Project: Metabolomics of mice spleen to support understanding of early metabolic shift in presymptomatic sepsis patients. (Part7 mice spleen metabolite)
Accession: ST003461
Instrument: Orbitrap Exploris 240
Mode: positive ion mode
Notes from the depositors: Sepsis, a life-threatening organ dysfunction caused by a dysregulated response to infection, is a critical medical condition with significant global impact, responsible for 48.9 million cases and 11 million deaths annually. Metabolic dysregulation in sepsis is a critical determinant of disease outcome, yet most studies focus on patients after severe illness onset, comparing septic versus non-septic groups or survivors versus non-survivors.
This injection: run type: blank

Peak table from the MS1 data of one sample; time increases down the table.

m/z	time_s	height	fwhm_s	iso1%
402.339	568	1.0e5	8	-
213.185	568	8.2e4	10	-
281.912	568	8.2e4	14	-
246.863	568	7.6e4	5	-
139.075	568	7.0e4	4	-
415.211	568	6.9e4	7	-
115.039	569	1.4e5	17	-
380.301	569	9.6e4	7	-
225.132	569	9.6e4	13	-
701.410	569	8.2e4	13	-
528.768	569	7.4e4	4	-
253.143	569	6.8e4	7	-
601.440	570	1.7e5	14	69
214.217	570	1.4e5	3	-
237.185	570	7.8e4	7	-
513.321	570	7.8e4	9	-
223.169	570	1.1e5	19	-
491.309	570	8.5e4	20	-
183.138	570	8.0e4	11	-
660.490	571	2.0e5	3	-
704.516	571	1.2e5	3	-
98.079	571	7.8e4	5	-
255.158	571	7.6e4	16	-
249.206	571	7.4e4	11	-
280.225	572	3.0e5	6	-
206.089	572	9.4e4	12	-
616.462	572	2.8e5	5	-
143.070	572	7.6e4	15	-
269.209	573	2.7e5	5	-
264.253	573	2.3e5	4	-
361.222	573	2.1e5	5	-
572.437	573	2.0e5	4	-
273.097	573	1.1e5	3	-
72.044	573	9.9e4	18	-
144.066	573	8.3e4	18	-
484.384	574	2.5e5	4	-
528.411	574	2.3e5	4	-
579.361	574	8.5e4	5	-
408.253	574	1.7e5	9	-
433.274	575	3.8e5	9	66
308.279	575	3.7e5	4	-
352.306	575	2.5e5	4	-
440.358	575	2.5e5	4	-
396.332	575	2.4e5	5	-
491.308	575	1.2e5	25	-
298.310	575	1.0e5	9	-
113.096	575	7.5e4	11	-
213.185	575	7.3e4	5	-
235.206	576	1.2e5	3	-
411.262	576	9.8e4	3	-
244.227	576	9.3e4	16	-
127.075	576	6.8e4	7	-
469.295	576	1.1e5	26	-
468.788	576	1.1e5	3	-
105.070	576	1.0e5	5	-
313.329	576	9.9e4	16	-
438.379	576	8.0e4	6	-
261.242	576	7.1e4	4	-
644.494	577	2.4e5	4	-
341.172	577	2.1e5	5	-
298.274	577	1.6e5	6	-
280.264	577	1.3e5	6	-
446.775	577	1.2e5	9	80
293.209	577	1.0e5	3	-
320.243	578	2.0e5	6	-
579.427	578	1.7e5	15	67
507.793	578	8.9e4	11	-
246.862	578	8.3e4	6	-
137.096	578	7.4e4	19	-
768.478	579	1.8e5	3	-
115.039	579	1.6e5	8	-
298.347	579	1.2e5	5	-
688.522	579	1.1e5	3	-
225.132	579	8.9e4	7	-
593.442	580	3.1e5	18	57
87.077	580	2.1e5	9	-
387.274	580	2.0e5	5	-
467.875	580	7.9e4	16	-
174.962	580	7.7e4	6	-
354.270	580	7.1e4	6	-
139.112	581	2.0e5	5	-
121.101	581	1.3e5	12	-
296.899	581	8.2e4	18	-
415.211	581	6.8e4	6	-
149.096	581	6.2e4	3	-
540.332	582	3.9e5	9	-
227.164	582	2.2e5	11	-
199.133	582	1.9e5	5	-
301.216	582	1.3e5	3	-
419.818	582	1.3e5	3	-
319.267	582	1.2e5	5	-
609.881	582	1.1e5	9	-
497.309	582	1.0e5	7	-
199.126	582	9.3e4	90	-
144.066	582	8.5e4	63	-
452.280	582	2.1e5	9	-
99.044	582	1.0e5	53	-
198.185	582	9.9e4	64	-
237.185	582	7.8e4	28	-
325.178	583	2.4e5	7	-
441.330	583	1.6e5	3	-
557.348	583	1.0e5	14	-
98.079	583	8.7e4	53	-
653.407	583	7.5e4	5	-
496.306	584	2.6e5	10	-
70.073	584	1.1e5	29	-
253.179	584	9.7e4	16	-
495.224	584	9.5e4	32	-
72.044	584	8.5e4	5	-
347.125	584	7.9e4	11	-
281.912	584	7.7e4	7	-
372.347	584	3.8e5	4	-
177.112	584	2.1e5	3	-
332.279	584	1.3e5	6	-
115.039	584	1.3e5	6	-
71.049	584	1.1e5	3	-
394.330	585	2.1e5	3	-
541.335	585	1.6e5	9	-
359.243	585	7.8e4	6	-
677.512	585	7.8e4	19	-
397.272	585	6.9e4	36	-
444.362	586	1.5e5	3	-
557.413	586	1.4e5	11	91
258.214	586	9.3e4	83	-
85.101	586	9.1e4	16	-
267.231	586	8.6e4	18	-
259.238	586	8.1e4	3	-
88.022	586	6.7e4	11	-
526.431	586	6.7e4	14	-
343.295	588	2.2e5	9	-
267.194	588	2.0e5	5	-
315.253	588	9.1e4	14	-
406.120	588	2.4e5	4	-
535.400	588	1.4e5	13	-
350.947	588	7.1e4	9	-
172.170	588	6.7e4	14	-
227.201	589	2.8e5	6	-
285.298	589	7.6e4	13	-
230.183	589	6.8e4	9	-
296.899	589	6.6e4	8	-
244.227	590	1.2e5	19	-
323.916	590	7.7e4	26	-
185.154	590	7.2e4	5	-
408.117	590	6.4e4	3	-
190.988	590	5.9e4	6	-
571.429	590	2.2e5	22	81
135.102	590	7.8e4	12	-
84.044	590	6.9e4	7	-
136.990	590	5.8e4	5	-
313.178	591	8.3e4	30	-
339.214	591	1.4e5	4	-
299.222	591	1.3e5	3	-
440.268	591	6.6e4	7	-
214.217	592	4.0e5	4	-
383.141	592	1.8e5	4	-
240.232	592	1.1e5	5	-
535.902	592	1.0e5	7	-
223.169	592	8.4e4	12	-
513.889	592	6.5e4	7	-
300.290	592	5.5e4	4	-
301.238	593	1.4e5	3	-
189.112	593	1.1e5	41	-
257.248	593	8.4e4	11	-
148.097	593	6.8e4	5	-
187.133	593	6.4e4	7	-
193.970	593	7.0e4	4	-
125.032	594	8.3e4	50	-
315.134	594	6.7e4	14	-
289.237	595	1.7e5	5	-
311.220	595	1.3e5	5	-
355.245	595	8.4e4	3	-
113.096	595	6.9e4	36	-
256.300	595	6.6e4	11	-
556.442	595	6.0e4	7	-
253.946	595	5.9e4	7	-
143.070	595	9.6e4	30	-
144.983	595	8.8e4	82	-
99.080	595	7.8e4	20	-
333.264	595	7.7e4	3	-
207.174	595	7.0e4	5	-
569.385	595	5.8e4	3	-
253.216	596	1.8e5	7	-
513.387	596	1.2e5	9	-
127.075	596	6.7e4	13	-
88.087	596	5.7e4	10	-
243.195	597	1.5e5	11	-
614.448	597	1.2e5	3	-
350.290	597	7.6e4	3	-
481.817	597	7.4e4	25	-
239.200	597	6.3e4	14	-
450.306	597	6.3e4	3	-
285.242	597	3.1e5	9	-
329.211	597	1.7e5	5	-
276.290	597	1.6e5	4	-
356.352	597	1.3e5	5	-
356.247	597	7.4e4	3	-
87.077	598	2.7e5	19	-
570.421	598	1.7e5	3	-
127.112	598	1.3e5	15	-
111.080	598	7.5e4	34	-
659.480	598	7.5e4	5	-
237.221	599	1.0e5	12	-
281.912	599	8.4e4	20	-
177.956	599	6.7e4	11	-
185.154	599	6.6e4	5	-
480.157	599	2.8e5	4	35
371.101	599	2.5e5	4	-
445.120	599	2.1e5	4	-
297.083	599	2.0e5	4	-
223.064	599	1.8e5	3	-
526.395	599	1.5e5	4	-
167.055	599	9.5e4	3	-
415.211	599	7.8e4	9	-
511.328	599	7.5e4	10	-
328.012	599	7.2e4	5	-
270.279	599	7.0e4	5	-
326.147	599	6.8e4	23	-
135.117	599	6.6e4	18	-
174.962	599	6.5e4	3	-
157.084	599	5.5e4	5	-
491.374	601	8.8e4	11	-
261.242	601	8.5e4	6	-
361.222	601	6.9e4	20	-
206.988	601	6.6e4	9	-
215.126	601	6.2e4	18	-
848.517	601	5.9e4	10	-
253.180	601	7.4e4	41	-
143.107	601	6.9e4	8	-
358.241	602	1.5e5	7	-
154.123	602	9.4e4	19	-
193.143	602	8.9e4	141	-
624.236	602	7.3e4	26	-
367.251	603	1.9e5	5	-
400.342	603	1.3e5	5	-
359.243	603	9.9e4	47	-
137.096	603	9.3e4	17	-
649.303	603	8.4e4	48	-
348.275	603	8.1e4	8	-
255.158	603	8.0e4	19	-
528.768	603	6.1e4	9	-
73.969	603	5.8e4	5	-
353.230	603	3.3e5	9	20
294.240	603	3.0e5	4	-
398.233	603	1.3e5	3	-
163.075	603	8.4e4	35	-
139.075	603	7.1e4	24	-
257.248	603	7.0e4	8	-
230.183	603	7.0e4	5	-
336.311	604	7.7e4	11	-
289.274	604	7.0e4	19	-
609.881	604	7.0e4	24	-
193.970	604	6.8e4	7	-
103.075	604	6.5e4	7	-
309.240	605	1.3e5	12	-
448.350	605	7.5e4	3	-
350.947	605	7.4e4	14	-
267.231	605	5.8e4	5	-
183.174	606	7.8e4	63	-
481.890	606	5.3e4	7	-
549.416	607	2.4e5	20	59
804.489	607	1.6e5	13	-
380.301	607	8.9e4	11	-
556.442	607	6.4e4	15	-
276.225	607	5.6e4	7	-
135.117	607	8.5e4	34	-
193.159	607	6.7e4	14	-
89.964	607	5.7e4	6	-
360.362	608	1.5e5	5	-
503.799	608	7.0e4	15	-
653.407	608	6.5e4	8	-
287.269	608	6.3e4	11	-
319.284	608	5.7e4	5	-
156.102	608	5.6e4	8	-
225.185	609	8.1e4	17	-
239.200	609	6.8e4	9	-
347.126	609	5.8e4	9	-
595.371	609	5.1e4	5	-
380.337	609	8.1e4	34	-
600.698	609	7.8e4	10	-
233.175	609	6.9e4	4	-
185.154	609	6.7e4	9	-
250.214	610	1.5e5	4	-
467.875	610	1.0e5	22	-
285.206	610	6.6e4	9	-
619.528	611	8.3e4	24	-
526.431	611	8.1e4	21	-
415.211	611	8.1e4	16	-
315.134	611	7.9e4	17	-
106.086	611	6.5e4	12	-
223.206	611	6.0e4	4	-
471.796	611	5.5e4	3	-
321.240	611	1.2e5	11	-
88.039	611	6.0e4	7	-
637.468	611	6.0e4	9	-
142.086	611	5.4e4	11	-
479.371	613	7.8e4	12	-
127.075	613	7.1e4	12	-
528.767	613	6.1e4	4	-
586.453	613	9.6e4	3	-
369.384	613	7.5e4	9	-
168.102	613	6.8e4	13	-
387.322	614	1.4e5	3	-
542.427	614	1.1e5	4	-
328.012	614	6.2e4	7	-
196.126	614	6.2e4	11	-
308.280	614	6.0e4	8	-
318.264	615	8.1e4	20	-
111.080	615	7.2e4	11	-
440.869	615	6.4e4	4	-
498.400	615	1.1e5	3	-
150.112	615	8.2e4	12	-
283.225	615	7.3e4	3	-
103.075	615	7.0e4	27	-
358.241	615	6.4e4	3	-
88.022	615	6.4e4	7	-
469.329	615	5.8e4	9	-
177.112	615	5.4e4	8	-
320.316	616	2.0e5	4	-
303.289	616	1.5e5	5	-
454.374	616	1.1e5	3	-
701.409	616	1.1e5	161	-
383.246	616	8.4e4	3	-
760.463	616	7.4e4	34	-
337.272	616	7.4e4	30	-
256.300	616	6.4e4	14	-
326.147	616	6.4e4	13	-
394.214	617	1.8e5	4	-
410.348	617	1.1e5	3	-
244.227	617	8.9e4	9	-
253.142	617	7.3e4	43	-
470.812	617	7.1e4	9	-
97.101	617	7.0e4	34	-
532.710	617	6.4e4	16	-
385.154	617	4.1e5	4	24
305.269	617	1.5e5	3	-
527.904	617	1.2e5	14	-
135.080	617	9.9e4	7	-
135.102	617	8.1e4	12	-
109.065	617	7.9e4	63	-
518.812	617	7.9e4	15	-
323.916	617	7.6e4	9	-
472.780	617	7.3e4	36	-
207.174	617	6.8e4	21	-
173.137	617	6.2e4	3	-
337.932	617	6.2e4	5	-
311.295	618	1.7e5	5	-
187.133	618	9.0e4	20	-
193.122	618	7.8e4	26	-
284.267	618	7.4e4	22	-
285.206	618	7.3e4	5	-
268.227	618	7.2e4	18	-
225.185	618	7.1e4	13	-
446.802	618	6.9e4	29	-
114.066	618	5.6e4	12	-
336.311	618	5.6e4	5	-
281.210	619	9.1e4	6	-
247.206	619	8.2e4	3	-
325.235	619	9.7e4	14	-
93.070	619	6.1e4	7	-
133.959	619	5.8e4	4	-
345.257	620	9.1e4	3	-
283.263	621	3.8e5	136	-
527.403	621	1.9e5	15	-
399.272	621	7.5e4	5	-
672.411	621	5.8e4	6	-
593.442	621	6.1e4	5	-
206.988	621	5.8e4	5	-
172.170	622	7.2e4	14	-
257.247	622	7.1e4	13	-
361.222	622	6.8e4	5	-
233.175	622	6.7e4	9	-
337.272	622	6.0e4	5	-
144.102	622	5.8e4	5	-
355.287	622	5.0e4	7	-
469.295	623	7.4e4	3	-
293.247	623	7.3e4	6	-
448.350	623	6.9e4	7	-
502.374	623	5.4e4	3	-
716.437	624	8.5e4	12	-
321.240	624	7.4e4	3	-
579.362	624	6.6e4	6	-
88.039	624	6.5e4	7	-
511.328	624	5.8e4	7	-
557.348	625	8.4e4	46	-
571.429	625	7.6e4	13	-
278.247	625	7.2e4	14	-
237.185	625	6.6e4	4	-
67.054	625	6.4e4	5	-
215.126	625	6.1e4	7	-
463.342	626	1.1e5	7	-
265.253	626	8.2e4	13	-
380.337	626	5.5e4	3	-
397.271	626	6.0e4	6	-
87.085	627	1.8e5	6	-
441.330	627	1.1e5	8	-
291.195	627	6.6e4	14	-
422.311	627	6.5e4	23	-
570.458	627	6.4e4	17	-
444.299	628	3.8e5	5	19
449.254	628	3.6e5	4	20
